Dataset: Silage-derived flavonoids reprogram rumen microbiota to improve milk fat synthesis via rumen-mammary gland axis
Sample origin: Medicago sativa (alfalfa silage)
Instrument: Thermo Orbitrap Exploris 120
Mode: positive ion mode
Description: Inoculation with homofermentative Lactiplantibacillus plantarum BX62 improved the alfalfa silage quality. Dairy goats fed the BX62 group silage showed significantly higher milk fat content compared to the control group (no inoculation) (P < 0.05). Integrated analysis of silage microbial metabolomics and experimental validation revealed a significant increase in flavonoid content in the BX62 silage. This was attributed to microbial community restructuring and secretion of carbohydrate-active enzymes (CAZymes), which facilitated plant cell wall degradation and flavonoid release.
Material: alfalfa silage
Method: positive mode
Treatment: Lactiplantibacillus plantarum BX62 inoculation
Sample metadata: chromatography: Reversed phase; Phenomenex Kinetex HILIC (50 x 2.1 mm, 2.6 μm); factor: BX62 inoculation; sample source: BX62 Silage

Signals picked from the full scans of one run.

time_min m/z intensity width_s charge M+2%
4.89 467.3526 1.2e6 3 - -
4.90 600.4170 3.0e6 8 - -
4.90 537.2494 2.0e6 3 1 -
4.90 357.2399 1.5e6 3 - -
4.90 363.2892 1.2e6 8 - -
4.90 583.4148 8.9e6 7 - -
4.90 335.2576 7.9e6 3 1 -
4.90 342.2992 4.8e6 3 1 -
4.90 313.2736 3.8e6 3 1 -
4.90 397.2948 2.7e6 2 - -
4.90 383.2595 2.6e6 4 1 -
4.90 74.0599 2.6e6 2 - -
4.90 568.4225 2.5e6 8 2 -
4.90 341.2677 2.3e6 4 - -
4.90 179.1428 1.7e6 3 - -
4.90 525.8972 1.3e6 3 2 -
4.91 615.4403 4.1e6 11 1 -
4.91 446.2936 2.3e6 5 1 -
4.91 392.3522 1.9e6 3 - -
4.91 338.3417 1.6e6 14 - -
4.91 375.2892 1.5e6 8 - -
4.91 428.3369 1.5e6 3 - -
4.92 365.2684 5.3e6 4 1 74
4.92 363.2506 5.0e6 3 1 -
4.92 281.2472 4.3e6 3 1 -
4.92 346.2714 3.1e6 3 - -
4.92 340.2839 2.2e6 6 - -
4.92 241.1948 1.6e6 3 - -
4.92 361.2138 1.3e6 3 - -
4.92 228.1956 2.7e6 3 - -
4.92 647.5724 2.4e6 2 1 -
4.93 495.3701 3.8e6 3 2 -
4.93 904.6925 3.5e6 3 1 16
4.93 460.4149 3.2e6 7 1 -
4.93 444.3361 2.5e6 4 2 -
4.93 338.2685 2.2e6 7 - -
4.93 70.5878 2.1e6 2 - -
4.93 1006.7612 1.5e6 3 1 -
4.93 595.2907 1.5e6 3 1 -
4.93 433.2924 1.3e6 4 - -
4.94 370.2946 2.7e6 3 - -
4.94 420.3319 2.5e6 2 - -
4.94 554.9179 2.4e6 2 2 -
4.94 546.4044 2.3e6 3 2 -
4.94 503.8840 2.2e6 3 2 -
4.94 887.6660 2.2e6 4 1 -
4.94 909.6484 1.7e6 3 1 -
4.94 286.2738 1.6e6 3 - -
4.94 526.4306 1.6e6 5 - -
4.94 392.3149 1.6e6 3 1 -
4.94 591.4620 1.5e6 7 - -
4.94 374.3025 1.4e6 3 - -
4.94 453.3577 1.4e6 3 - -
4.94 171.1377 1.3e6 3 - -
4.94 421.3310 1.2e6 10 - -
4.94 384.3470 7.6e6 5 1 -
4.94 425.2874 3.0e6 3 - -
4.94 597.4334 2.0e6 6 2 -
4.94 669.2911 1.8e6 3 1 -
4.94 522.4155 1.4e6 5 - -
4.95 435.3464 2.2e6 4 - -
4.95 648.4739 1.6e6 3 2 -
4.95 682.5615 1.4e6 2 - -
4.95 403.3050 1.4e6 3 - -
4.95 421.2717 1.4e6 2 - -
4.95 694.5104 1.4e6 3 - -
4.95 397.2735 7.9e6 3 1 -
4.95 567.4205 5.4e6 6 - -
4.95 552.2688 2.9e6 3 - -
4.95 602.5140 2.8e6 2 1 -
4.95 585.4273 2.5e6 10 - -
4.95 482.4048 1.9e6 5 - -
4.95 128.1432 1.9e6 36 - -
4.95 175.1479 1.8e6 8 - -
4.95 415.2994 1.7e6 3 - -
4.95 487.3599 1.6e6 4 - -
4.95 563.4312 1.4e6 5 - -
4.96 441.3366 5.7e6 3 1 51
4.96 565.4042 2.8e6 10 1 -
4.96 570.4364 2.8e6 4 - -
4.96 210.1851 2.6e6 4 - -
4.96 650.4831 2.2e6 3 1 -
4.96 419.2560 1.4e6 2 - -
4.97 198.1851 4.4e6 3 - -
4.97 184.1693 3.3e6 4 - -
4.97 547.4352 3.0e6 3 1 -
4.97 392.3522 2.4e6 3 - -
4.97 224.2006 2.4e6 4 - -
4.97 196.1693 2.1e6 3 - -
4.97 427.3573 1.9e6 3 - -
4.97 655.4382 1.8e6 2 1 -
4.97 170.1537 1.6e6 3 - -
4.97 212.2008 1.6e6 3 - -
4.97 967.6902 1.4e6 3 1 -
4.97 156.1380 1.2e6 3 - -
4.97 370.3313 7.5e6 3 1 -
4.97 366.2998 5.4e6 4 1 -
4.97 342.3000 5.2e6 3 1 -
4.97 524.3919 4.2e6 4 2 -
4.97 575.4261 2.6e6 4 2 -
4.97 962.7348 2.6e6 4 1 -
4.97 438.3787 2.4e6 4 1 -
4.97 532.9050 2.1e6 4 2 -
4.97 945.7087 2.1e6 3 1 -
4.97 238.2163 1.9e6 4 - -
4.97 315.2523 1.7e6 3 - -
4.97 611.4107 1.5e6 3 - -
4.97 421.3513 1.4e6 4 - -
4.97 587.5043 1.3e6 7 - -
4.97 440.3381 1.3e6 9 - -
4.98 74.0599 5.8e6 2 - -
4.98 141.1021 4.0e6 12 - -
4.98 83.0854 2.6e6 3 - -
4.98 100.0755 2.5e6 7 - -
4.98 583.9391 1.9e6 3 2 -
4.98 142.1224 1.8e6 4 - -
4.98 473.8591 1.7e6 4 - -
4.98 114.0911 1.6e6 3 - -
4.98 298.2737 1.6e6 3 - -
4.98 626.4565 1.5e6 4 2 -
4.98 1064.8019 1.3e6 3 1 -
4.99 395.3154 6.1e6 3 1 -
4.99 452.3365 3.1e6 4 1 -
4.99 72.3692 2.4e6 2 - -
4.99 321.2786 7.7e6 3 1 -
4.99 563.2649 5.8e6 2 1 -
4.99 333.2787 4.1e6 2 1 -
4.99 88.1119 2.4e6 40 - -
4.99 482.3300 2.2e6 2 - -
4.99 445.3678 2.1e6 5 1 -
4.99 242.2476 1.7e6 2 - -
4.99 369.2784 1.6e6 2 - -
4.99 189.1636 1.3e6 5 - -
4.99 447.3834 1.2e6 2 - -
5.00 349.2719 8.4e6 3 1 -
5.00 411.3103 5.2e6 2 1 -
5.00 428.3155 4.6e6 3 1 -
5.00 366.3728 4.6e6 2 1 -
5.00 1029.5255 4.0e6 4 1 22
5.00 443.3519 3.3e6 2 - -
5.00 213.1847 2.5e6 2 - -
5.00 293.2473 2.4e6 2 - -
5.00 377.3261 2.3e6 2 - -
5.00 394.3522 2.3e6 3 - -
5.00 524.4307 2.3e6 3 1 -
5.00 653.5701 2.0e6 2 1 -
5.00 253.2161 1.9e6 2 - -
5.00 571.4374 1.8e6 5 - -
5.00 562.4304 1.7e6 2 - -
5.00 507.4037 1.7e6 3 - -
5.00 227.2003 1.6e6 2 - -
5.00 377.3049 1.6e6 3 1 -
5.00 372.3473 1.5e6 2 - -
5.00 239.2003 1.4e6 2 - -
5.00 567.3876 1.3e6 2 - -
5.01 473.3609 6.4e6 3 1 -
5.01 553.4121 3.3e6 2 2 -
5.01 399.3081 2.9e6 3 - -
5.01 337.2737 2.3e6 3 - -
5.01 604.4449 2.3e6 2 2 -
5.01 489.3561 2.1e6 2 - -
5.01 422.3841 2.0e6 3 - -
5.01 400.3414 1.7e6 3 - -
5.01 199.1690 1.6e6 2 - -
5.01 625.3012 9.2e6 2 1 13
5.01 502.3786 2.6e6 2 2 -
5.01 268.2634 1.5e6 2 - -
5.02 1020.7768 2.2e6 3 1 -
5.02 916.6554 2.0e6 4 - -
5.02 628.5001 1.5e6 3 - -
5.03 584.4236 6.8e6 4 - -
5.03 802.5881 1.7e6 3 - -
5.03 1025.7311 1.6e6 3 1 -
5.03 589.4270 1.3e6 3 - -
5.03 872.6296 3.5e6 3 1 -
5.03 631.2327 1.9e6 3 - -
5.03 584.4746 1.3e6 4 - -
5.04 148.4441 2.5e6 5 - -
5.04 877.5872 2.5e6 3 1 -
5.04 501.3777 1.2e6 4 - -
5.05 758.5610 3.5e6 2 1 -
5.05 763.5204 2.4e6 2 - -
5.05 579.2560 1.7e6 7 - -
5.05 545.4037 1.3e6 4 - -
5.05 623.2847 5.0e6 3 1 -
5.05 833.5581 4.6e6 2 1 -
5.05 612.2921 2.8e6 3 - -
5.05 578.2507 2.7e6 5 - -
5.05 148.3210 1.9e6 5 - -
5.05 1078.8176 1.3e6 2 1 -
5.06 828.6049 7.8e6 2 1 16
5.06 719.4907 3.4e6 2 1 -
5.06 414.3570 2.1e6 3 - -
5.06 383.2942 2.1e6 4 - -
5.06 540.4445 2.0e6 3 1 -
5.06 856.6390 1.8e6 2 - -
5.06 567.4598 1.8e6 2 - -
5.06 313.2733 1.4e6 3 - -
5.06 418.3313 1.3e6 3 - -
5.06 684.5012 1.3e6 3 - -
5.07 789.5347 6.0e6 3 1 -
5.07 714.5366 5.9e6 3 1 -
5.07 665.3329 5.9e6 3 1 -
5.07 531.4021 3.2e6 3 1 -
5.07 767.5482 2.8e6 3 - -
5.07 582.4321 2.2e6 3 2 -
5.07 633.4677 2.1e6 2 2 -
5.07 455.3729 1.6e6 3 - -
5.07 562.3981 1.3e6 2 - -
5.07 811.5816 1.3e6 2 - -
5.08 325.2734 6.1e6 3 - -
5.08 812.6134 2.7e6 3 1 -
5.08 399.2894 1.5e6 3 - -
5.08 496.4191 1.4e6 5 - -
5.08 453.3951 1.4e6 4 - -
5.08 670.5105 7.7e6 3 1 13
5.08 1029.5253 4.8e6 6 1 20
5.08 675.4629 4.2e6 3 1 -
5.08 340.3572 3.0e6 4 1 -
5.08 524.4310 1.8e6 3 - -
5.08 653.4835 1.6e6 2 - -
5.09 347.2943 7.7e6 3 1 -
5.09 359.2943 6.7e6 3 1 -
5.09 768.5863 4.2e6 3 1 -
5.09 335.2941 3.3e6 3 1 -
5.09 639.2828 2.7e6 3 1 -
5.09 445.3682 1.9e6 6 - -
5.09 491.4104 1.9e6 3 - -
5.09 339.2893 1.8e6 3 - -
5.09 662.4874 1.8e6 3 2 -
5.09 518.3728 1.7e6 3 - -
5.09 713.5232 1.5e6 3 2 -
5.09 283.2626 1.4e6 3 - -
5.09 761.4786 1.4e6 3 - -
5.09 573.4538 1.3e6 4 - -
5.09 102.0911 1.3e6 4 - -
5.10 307.2631 7.9e6 3 1 -
5.10 723.5236 4.3e6 3 1 -
5.10 493.3894 3.7e6 3 1 -
5.10 375.2890 3.1e6 3 - -
5.10 551.2647 3.1e6 3 1 -
5.10 560.4188 2.8e6 3 2 -
5.10 619.9673 1.4e6 2 2 -
5.10 766.5689 1.3e6 3 - -
5.10 433.3679 1.3e6 3 - -
5.10 353.2841 1.3e6 2 1 62
5.10 631.4385 5.0e6 3 1 -
5.10 363.2889 3.6e6 3 1 -
5.10 1008.7409 2.6e6 3 1 -
5.10 496.3626 1.8e6 2 2 -
5.10 1052.7690 1.7e6 3 1 -
5.10 354.3367 1.7e6 3 - -
5.11 679.4984 8.4e6 2 1 9
5.11 724.5589 6.1e6 3 1 12
5.11 297.2895 4.6e6 2 1 -
5.11 609.4539 3.2e6 2 1 83
5.11 475.3787 3.1e6 3 1 -
5.11 342.2997 3.1e6 2 1 -
5.11 277.2157 3.1e6 5 1 -
5.11 577.2826 2.5e6 4 1 -
5.11 316.3211 2.1e6 2 - -
5.11 275.2004 2.0e6 8 - -
5.11 591.4611 1.8e6 3 1 -
5.11 295.2623 1.8e6 2 - -
5.11 596.5630 1.5e6 2 - -
5.11 376.2922 1.4e6 3 - -
5.11 351.2893 1.4e6 2 - -
5.12 377.3050 5.4e6 2 - -
5.12 717.4561 2.1e6 4 1 -
5.12 582.5166 2.1e6 7 - -
5.12 314.3054 1.9e6 2 - -
5.12 722.5381 1.7e6 3 - -
5.12 401.3046 1.3e6 2 - -
5.12 474.3475 1.3e6 2 - -
5.12 635.4727 9.2e6 3 1 9
5.12 582.4582 7.5e6 3 1 -
5.12 587.4116 7.1e6 3 1 -
5.12 964.7139 4.6e6 3 1 -
5.12 565.4312 2.6e6 2 - -
5.12 640.4738 2.0e6 2 2 -
5.12 678.5165 1.9e6 2 - -
5.12 969.6683 1.6e6 3 1 -
5.12 691.5087 1.6e6 2 2 -
5.12 582.5464 1.5e6 3 - -
5.12 691.3468 1.4e6 5 - -
5.12 589.4443 1.3e6 7 - -
5.13 327.2889 9.0e6 2 1 -
5.13 372.3105 2.8e6 3 - -
5.13 341.3041 2.0e6 3 - -
5.14 680.5307 9.2e6 3 1 11
5.14 920.6875 6.1e6 3 1 18
5.14 569.4766 6.1e6 3 1 -
5.14 581.5141 5.2e6 7 - -
5.14 673.4275 5.1e6 3 1 -
5.14 608.5606 4.6e6 2 1 -
5.14 698.4178 2.9e6 2 1 -
5.14 70.8120 2.1e6 3 - -
5.14 606.2831 2.0e6 3 - -
5.14 903.6607 1.5e6 3 - -
5.14 585.4280 8.5e6 4 1 -
5.14 543.3856 6.6e6 3 1 -
5.14 608.2425 4.4e6 3 - -
5.14 925.6411 3.1e6 2 1 -
5.14 549.2500 2.8e6 3 1 -
5.14 566.4634 2.8e6 3 - -
5.14 582.4877 2.5e6 5 1 -
5.14 521.4038 1.7e6 3 - -
5.14 599.4446 1.3e6 8 1 -
5.14 99.8028 1.2e6 3 - -
5.15 636.5039 9.0e6 3 1 -
5.15 591.4442 6.0e6 3 1 -
5.15 629.4027 3.9e6 3 1 21
5.15 538.4302 3.8e6 3 1 -
5.15 385.3091 2.5e6 4 - -
5.15 212.2008 2.4e6 4 - -
5.15 226.2161 2.1e6 4 - -
5.15 240.2321 1.9e6 3 - -
5.15 70.5704 1.6e6 3 - -
5.15 629.2744 1.4e6 2 - -
5.15 184.1693 1.2e6 3 - -
5.16 876.6613 8.8e6 3 1 17
5.16 378.2995 7.7e6 4 - -
5.16 881.6153 4.7e6 3 1 -
5.16 859.6343 1.8e6 3 - -
5.16 904.4928 1.7e6 5 - -
5.16 565.2436 1.6e6 3 - -
5.16 897.5917 1.4e6 2 - -
5.16 425.3410 2.6e6 3 1 -
5.16 684.5907 1.8e6 3 1 -
5.17 583.4136 7.6e6 4 - -
5.17 837.5901 6.2e6 3 1 19
5.17 582.4076 3.1e6 3 - -
5.17 420.3466 2.6e6 3 1 -
5.17 853.5634 2.3e6 1 1 -
5.17 585.3769 2.2e6 3 - -
5.17 593.3095 8.9e6 3 1 8
5.17 610.5762 8.2e6 2 1 11
5.17 584.4220 7.9e6 7 - -
5.17 547.4195 5.7e6 3 1 -
5.17 653.1823 4.3e6 3 - -
5.17 567.4202 4.1e6 6 - -
5.17 499.3604 3.3e6 3 - -
5.17 605.5138 3.3e6 9 1 -
5.17 593.5137 3.2e6 2 1 -
5.17 860.6672 2.4e6 3 1 -
5.17 489.3935 2.1e6 2 1 -
5.17 379.3039 2.0e6 3 - -
5.17 689.3334 1.9e6 2 1 -
5.17 587.5046 1.5e6 10 - -
5.17 198.1851 1.5e6 4 - -
5.17 102.0911 1.5e6 2 - -
5.17 661.5401 1.4e6 3 1 -
5.17 494.4063 1.3e6 2 - -
5.18 116.0704 8.9e6 5 - -
5.18 601.4221 7.7e6 2 1 -
5.18 228.1956 7.3e6 3 1 -
5.18 673.5883 3.4e6 2 - -
5.18 815.6077 3.4e6 2 - -
5.18 903.4904 2.8e6 5 - -
5.18 677.3337 2.7e6 2 1 -
5.18 568.4231 2.7e6 5 - -
5.18 539.2644 2.5e6 2 - -
5.18 599.4094 2.2e6 4 - -
5.18 903.5605 2.1e6 4 1 -
5.18 448.3419 2.0e6 3 - -
5.18 550.4153 1.8e6 3 1 -
5.18 575.4666 1.7e6 3 - -
5.18 163.1228 1.7e6 3 - -
5.18 562.5196 1.5e6 5 - -
5.18 968.7666 1.5e6 4 1 -
5.18 522.4359 1.5e6 2 - -
5.18 347.2580 1.4e6 5 - -
5.18 829.4528 1.3e6 2 - -
5.19 525.3757 9.2e6 2 1 -
5.19 533.2543 7.5e6 2 - -
5.19 349.3100 4.6e6 2 1 -
5.19 887.5674 4.3e6 3 1 -
5.19 771.5827 4.2e6 3 1 -
5.19 693.3639 3.9e6 3 1 -
5.19 377.3043 3.1e6 3 - -
5.19 456.4403 2.6e6 4 - -
5.19 503.3941 2.4e6 2 - -
5.19 88.1119 2.2e6 7 - -
5.19 128.1432 2.0e6 25 - -
5.19 437.3736 1.9e6 2 - -
5.19 619.2911 1.8e6 2 - -
5.19 905.5762 1.7e6 2 - -
5.19 626.4319 1.6e6 2 - -
5.19 477.3940 1.5e6 4 - -
5.19 455.3339 1.4e6 2 - -
5.19 384.3468 1.3e6 3 - -
5.19 281.2472 1.3e6 3 - -
5.19 749.3910 6.8e6 2 1 16
5.19 793.5634 6.5e6 3 1 16
5.19 548.4515 5.8e6 3 1 -
5.19 495.4040 5.2e6 2 1 -
5.19 520.4210 4.1e6 3 1 -
5.19 361.3097 3.9e6 3 1 -
5.19 785.4278 2.3e6 2 1 -
5.19 558.4863 1.2e6 6 - -
